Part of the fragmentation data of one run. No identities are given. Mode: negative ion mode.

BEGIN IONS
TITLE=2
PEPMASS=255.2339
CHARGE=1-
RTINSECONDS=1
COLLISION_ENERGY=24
253.217 2
255.234 100
END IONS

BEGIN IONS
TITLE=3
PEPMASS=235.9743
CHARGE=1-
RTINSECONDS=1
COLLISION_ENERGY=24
59.013 100
60.016 2
191.984 6
207.952 3
208.952 2
209.949 2
235.974 2
END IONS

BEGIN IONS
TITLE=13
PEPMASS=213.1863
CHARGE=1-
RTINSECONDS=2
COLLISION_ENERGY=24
59.012 14
78.958 24
165.046 6
168.920 9
169.161 7
180.859 30
182.861 11
195.849 8
213.186 100
END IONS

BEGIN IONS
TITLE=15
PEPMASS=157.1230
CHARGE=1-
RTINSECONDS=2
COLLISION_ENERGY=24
59.013 23
92.074 4
97.065 4
99.924 11
100.932 8
103.105 3
113.096 9
113.925 12
114.933 5
115.920 30
116.927 13
139.076 4
155.107 4
157.123 100
END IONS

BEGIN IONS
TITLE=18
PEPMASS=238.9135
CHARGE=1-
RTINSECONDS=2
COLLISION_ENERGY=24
59.013 100
60.016 7
61.017 3
61.987 6
84.037 3
116.927 13
150.933 3
152.082 3
172.149 3
194.906 16
195.906 5
209.946 4
238.914 8
END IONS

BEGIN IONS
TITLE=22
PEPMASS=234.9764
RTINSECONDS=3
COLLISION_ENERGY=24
59.013 100
60.016 1
175.963 1
190.987 2
191.984 8
207.952 4
208.950 2
234.977 3
END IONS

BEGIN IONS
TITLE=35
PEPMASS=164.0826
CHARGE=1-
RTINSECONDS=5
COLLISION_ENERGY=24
57.074 14
59.012 26
84.874 16
90.922 40
91.090 18
91.930 22
96.968 46
105.045 42
107.926 17
115.007 16
115.920 43
117.946 20
118.923 100
120.056 26
121.028 36
121.051 19
138.055 44
142.924 41
143.925 26
145.077 21
147.965 18
151.954 20
164.083 61
END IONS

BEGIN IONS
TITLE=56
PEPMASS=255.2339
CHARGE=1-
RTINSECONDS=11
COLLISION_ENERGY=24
253.218 1
255.233 100
END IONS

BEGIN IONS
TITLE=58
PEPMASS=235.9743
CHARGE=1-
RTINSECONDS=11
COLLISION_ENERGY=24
59.013 100
60.016 2
190.986 1
191.984 7
207.953 4
208.952 2
209.949 1
235.974 3
END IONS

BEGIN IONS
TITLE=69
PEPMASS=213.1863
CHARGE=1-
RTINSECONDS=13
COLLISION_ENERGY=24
59.012 8
65.022 5
70.089 5
78.958 22
92.072 5
100.892 5
168.920 13
168.988 7
169.919 8
180.859 17
213.186 100
END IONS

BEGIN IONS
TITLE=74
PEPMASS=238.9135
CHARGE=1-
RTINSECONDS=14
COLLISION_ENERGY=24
59.013 100
60.016 8
61.987 5
86.123 3
116.928 19
142.924 4
144.917 3
178.163 3
180.834 3
194.906 20
209.949 4
236.972 6
238.913 9
END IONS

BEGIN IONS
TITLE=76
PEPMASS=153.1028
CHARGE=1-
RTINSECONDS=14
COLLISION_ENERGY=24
59.012 48
61.960 33
62.094 26
65.997 93
67.029 39
80.049 30
81.045 82
93.045 34
95.060 100
96.055 32
120.895 35
151.087 43
153.103 86
END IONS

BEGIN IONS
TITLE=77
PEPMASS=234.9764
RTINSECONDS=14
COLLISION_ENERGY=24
59.013 100
60.016 1
175.963 1
190.986 2
191.984 8
207.952 4
208.950 3
234.976 3
END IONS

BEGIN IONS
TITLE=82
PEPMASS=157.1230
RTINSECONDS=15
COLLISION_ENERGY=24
57.033 4
59.013 19
99.924 8
100.932 8
113.096 12
113.925 9
114.933 5
114.949 5
115.920 33
116.927 19
116.939 3
130.040 4
155.072 4
157.123 100
END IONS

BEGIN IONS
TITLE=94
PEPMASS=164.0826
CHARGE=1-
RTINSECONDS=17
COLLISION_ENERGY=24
59.012 35
65.997 17
83.024 27
90.922 59
91.930 30
92.075 22
93.034 19
96.968 24
105.045 44
106.040 39
108.044 23
115.920 76
116.927 24
117.946 26
118.923 100
119.049 20
119.923 26
120.056 33
121.028 52
138.055 41
142.924 38
151.952 23
158.158 18
164.083 51
END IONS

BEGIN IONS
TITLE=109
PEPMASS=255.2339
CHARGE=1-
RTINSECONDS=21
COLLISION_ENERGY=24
253.218 2
255.234 100
END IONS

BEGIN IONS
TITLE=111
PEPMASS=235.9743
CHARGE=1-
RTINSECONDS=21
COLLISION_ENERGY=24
59.013 100
60.016 2
190.987 1
191.984 8
207.952 3
208.951 2
209.949 1
235.974 2
END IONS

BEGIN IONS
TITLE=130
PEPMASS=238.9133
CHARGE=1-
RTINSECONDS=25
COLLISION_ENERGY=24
59.013 100
60.016 4
61.987 5
62.026 2
70.964 2
116.927 16
133.915 2
142.924 5
148.183 3
194.906 21
208.844 3
209.948 4
220.901 3
236.973 3
238.914 4
END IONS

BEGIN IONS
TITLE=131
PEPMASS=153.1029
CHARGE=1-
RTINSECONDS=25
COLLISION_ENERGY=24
52.061 21
59.012 87
65.997 71
67.029 48
68.013 27
81.044 91
95.060 100
120.896 45
136.015 29
151.088 33
153.103 82
END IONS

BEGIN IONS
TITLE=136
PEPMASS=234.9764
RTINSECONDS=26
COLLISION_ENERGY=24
59.013 100
175.963 2
190.986 2
191.983 8
207.952 4
208.950 2
234.976 3
END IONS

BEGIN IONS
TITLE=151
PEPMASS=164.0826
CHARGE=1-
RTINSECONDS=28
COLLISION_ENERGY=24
59.013 23
75.058 18
83.024 21
90.922 53
91.930 26
96.968 18
105.045 36
106.040 33
115.920 46
116.920 21
116.927 29
117.946 35
118.923 100
121.028 42
133.941 24
138.055 22
142.924 46
151.952 26
161.936 22
162.019 18
164.082 51
END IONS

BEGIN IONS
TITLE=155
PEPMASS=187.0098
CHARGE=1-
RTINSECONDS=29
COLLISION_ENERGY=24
52.985 14
59.012 55
159.014 100
185.118 54
185.155 58
187.010 19
END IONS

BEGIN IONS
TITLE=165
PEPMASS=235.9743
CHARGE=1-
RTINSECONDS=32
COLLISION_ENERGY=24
59.013 100
60.016 2
190.987 1
191.984 7
207.952 3
208.950 2
209.948 1
235.974 3
END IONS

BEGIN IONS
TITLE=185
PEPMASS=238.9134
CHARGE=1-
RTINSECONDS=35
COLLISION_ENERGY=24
59.013 100
60.016 9
61.017 3
61.987 6
78.958 3
86.892 3
116.928 15
117.927 3
142.924 6
170.084 3
194.906 21
209.947 7
210.948 4
220.902 3
238.913 10
END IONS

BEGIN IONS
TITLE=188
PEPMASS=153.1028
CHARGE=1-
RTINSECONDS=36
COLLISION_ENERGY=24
59.012 71
65.997 66
67.029 32
78.958 43
81.044 50
92.024 25
95.060 100
96.056 34
120.895 30
124.040 27
153.103 74
END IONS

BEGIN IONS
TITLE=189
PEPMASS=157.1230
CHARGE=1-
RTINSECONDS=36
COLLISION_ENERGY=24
57.033 4
59.012 19
65.013 4
85.028 4
97.065 4
98.978 3
99.925 11
100.932 9
113.096 10
113.925 6
114.933 6
115.884 4
115.920 38
116.927 11
119.984 4
130.040 6
139.076 5
157.123 100
END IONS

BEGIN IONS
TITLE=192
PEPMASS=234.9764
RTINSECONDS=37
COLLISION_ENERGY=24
59.013 100
148.939 1
174.955 1
190.987 2
191.984 11
207.952 4
208.950 2
234.976 2
END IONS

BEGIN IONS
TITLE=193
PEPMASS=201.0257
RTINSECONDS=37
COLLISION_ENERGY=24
59.013 100
99.924 6
108.989 4
116.927 13
118.864 4
157.035 9
158.894 6
159.893 6
199.134 10
199.170 35
201.025 24
END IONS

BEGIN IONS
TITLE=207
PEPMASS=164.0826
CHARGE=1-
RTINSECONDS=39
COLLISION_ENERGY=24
59.012 44
73.967 18
83.024 28
90.922 72
91.930 27
96.969 33
105.045 29
106.040 32
106.877 18
107.900 17
109.898 20
115.920 55
116.927 29
117.928 33
117.946 27
118.923 100
119.924 17
121.028 39
138.055 47
142.924 35
164.082 38
END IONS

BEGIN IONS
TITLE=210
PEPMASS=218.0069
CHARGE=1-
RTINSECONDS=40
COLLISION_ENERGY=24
52.013 2
59.013 100
59.965 2
60.016 2
102.935 2
106.874 2
162.059 2
174.992 47
175.995 3
199.850 3
218.007 6
END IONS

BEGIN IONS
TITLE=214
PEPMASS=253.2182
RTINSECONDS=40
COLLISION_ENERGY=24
56.894 11
58.890 16
108.125 19
211.793 20
216.028 16
242.260 14
253.218 100
END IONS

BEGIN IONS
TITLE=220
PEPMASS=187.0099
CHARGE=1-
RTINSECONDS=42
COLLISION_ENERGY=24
55.939 11
59.012 28
93.082 13
101.993 11
125.096 17
141.092 15
150.125 11
156.894 13
159.014 100
159.894 17
169.135 13
185.118 48
185.155 58
187.010 23
END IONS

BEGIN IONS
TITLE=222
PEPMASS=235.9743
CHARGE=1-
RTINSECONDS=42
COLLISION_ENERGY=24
59.013 100
60.016 2
190.987 1
191.984 7
207.952 3
208.952 2
209.949 2
235.974 2
END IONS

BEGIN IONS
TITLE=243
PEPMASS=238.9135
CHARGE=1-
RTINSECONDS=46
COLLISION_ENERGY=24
59.013 100
60.016 7
61.987 5
116.927 16
141.929 3
142.925 4
172.923 3
192.986 4
194.906 25
195.906 3
209.948 9
236.973 4
238.912 8
END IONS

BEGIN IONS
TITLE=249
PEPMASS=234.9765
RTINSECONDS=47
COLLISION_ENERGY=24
59.013 100
60.016 1
175.963 1
190.987 2
191.984 9
207.953 3
208.950 2
234.976 2
END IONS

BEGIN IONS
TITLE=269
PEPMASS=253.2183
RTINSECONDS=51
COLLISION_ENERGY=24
55.549 11
70.301 12
77.141 11
80.872 13
88.132 11
241.927 13
253.217 100
END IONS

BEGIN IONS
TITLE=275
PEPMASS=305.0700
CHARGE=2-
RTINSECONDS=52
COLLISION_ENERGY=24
50.547 22
54.497 21
60.129 25
60.330 24
63.351 29
70.022 24
70.059 25
70.414 26
71.822 29
73.089 24
79.791 24
88.502 24
92.073 54
95.004 29
110.262 26
128.034 100
143.046 90
153.813 27
174.123 33
177.968 45
236.035 27
254.080 52
272.090 93
END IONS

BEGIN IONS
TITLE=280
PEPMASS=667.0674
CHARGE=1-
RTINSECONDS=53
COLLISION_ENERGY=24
232.954 81
279.339 27
361.998 100
511.689 30
END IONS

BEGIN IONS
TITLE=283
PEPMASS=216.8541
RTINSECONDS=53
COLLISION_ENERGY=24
59.013 100
60.016 3
91.029 2
92.076 2
96.959 3
98.112 2
116.927 5
174.992 58
175.996 3
199.851 8
200.850 2
215.010 3
216.854 18
END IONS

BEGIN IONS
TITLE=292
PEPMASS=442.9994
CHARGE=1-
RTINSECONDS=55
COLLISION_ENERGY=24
68.960 14
92.075 18
99.925 100
107.868 15
112.056 13
150.820 14
176.208 16
238.153 14
283.767 17
295.940 16
355.019 65
356.020 22
368.996 28
387.009 42
399.009 27
413.996 36
442.999 29
END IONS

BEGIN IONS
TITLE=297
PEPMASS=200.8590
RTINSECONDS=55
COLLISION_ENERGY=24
59.013 100
62.080 4
99.925 12
116.927 11
133.012 4
137.919 4
156.895 8
157.035 6
158.892 5
159.894 7
199.134 15
199.170 34
200.859 34
END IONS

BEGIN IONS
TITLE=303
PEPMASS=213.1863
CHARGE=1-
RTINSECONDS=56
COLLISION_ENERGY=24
56.946 6
59.012 12
78.958 99
83.938 7
116.929 7
168.920 69
169.122 6
169.918 41
170.916 11
180.900 13
211.171 7
213.186 100
END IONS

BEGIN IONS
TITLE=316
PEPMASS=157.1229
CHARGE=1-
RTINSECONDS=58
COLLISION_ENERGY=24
58.028 2
59.012 7
65.013 3
69.033 2
78.958 97
81.982 2
84.913 2
92.074 2
96.968 100
100.932 2
111.019 14
111.080 3
112.039 2
113.096 7
115.920 7
123.901 2
130.040 4
136.917 8
138.914 7
139.076 2
154.861 2
154.975 3
157.123 59
END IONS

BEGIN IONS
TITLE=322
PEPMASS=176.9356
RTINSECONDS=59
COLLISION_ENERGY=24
78.958 100
158.925 34
176.935 47
END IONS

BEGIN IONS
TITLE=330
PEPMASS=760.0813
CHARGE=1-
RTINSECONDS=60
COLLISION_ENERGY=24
64.070 26
67.151 24
101.491 27
540.055 100
END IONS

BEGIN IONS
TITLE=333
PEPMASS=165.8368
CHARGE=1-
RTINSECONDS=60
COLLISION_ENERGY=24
59.012 1
75.007 6
78.958 8
81.044 1
83.024 1
96.968 1
106.040 1
109.040 1
121.028 2
123.055 1
123.081 1
125.071 1
129.018 1
147.029 1
163.840 48
164.083 1
165.837 100
END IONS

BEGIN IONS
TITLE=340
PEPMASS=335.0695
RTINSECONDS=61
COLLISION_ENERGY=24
79.957 1
236.903 3
237.092 100
238.095 11
END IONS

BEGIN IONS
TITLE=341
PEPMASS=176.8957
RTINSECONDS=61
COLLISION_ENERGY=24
78.918 3
78.958 100
158.925 36
END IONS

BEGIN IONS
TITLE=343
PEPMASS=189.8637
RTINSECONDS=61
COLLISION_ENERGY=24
57.033 3
78.958 26
85.028 19
87.008 28
111.008 100
129.018 7
130.998 1
147.029 1
154.915 2
173.009 3
189.864 20
END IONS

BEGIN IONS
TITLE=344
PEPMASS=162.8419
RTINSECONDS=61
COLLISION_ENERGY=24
52.070 1
53.996 1
57.033 1
100.925 2
101.023 3
103.130 1
105.044 2
106.040 3
120.056 3
121.027 1
121.051 3
160.893 1
161.045 1
162.842 100
END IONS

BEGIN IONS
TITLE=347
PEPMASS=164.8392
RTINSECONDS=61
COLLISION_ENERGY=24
59.012 1
75.007 8
81.044 1
96.968 1
106.040 1
121.028 4
121.051 1
125.071 1
129.018 2
137.980 1
138.055 2
162.842 41
162.893 2
163.024 1
164.838 100
END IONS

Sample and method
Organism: Homo sapiens
Acquired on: Thermo Q Exactive Orbitrap
Sample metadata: strain: K562; genotype: IFITM3 overexpression; material: cultured cells; chromatography: Reversed phase; ACQUITY UPLC HSS T3 (150 x 2.1mm,1.8um); group: K562 Oe-IFITM3
Title: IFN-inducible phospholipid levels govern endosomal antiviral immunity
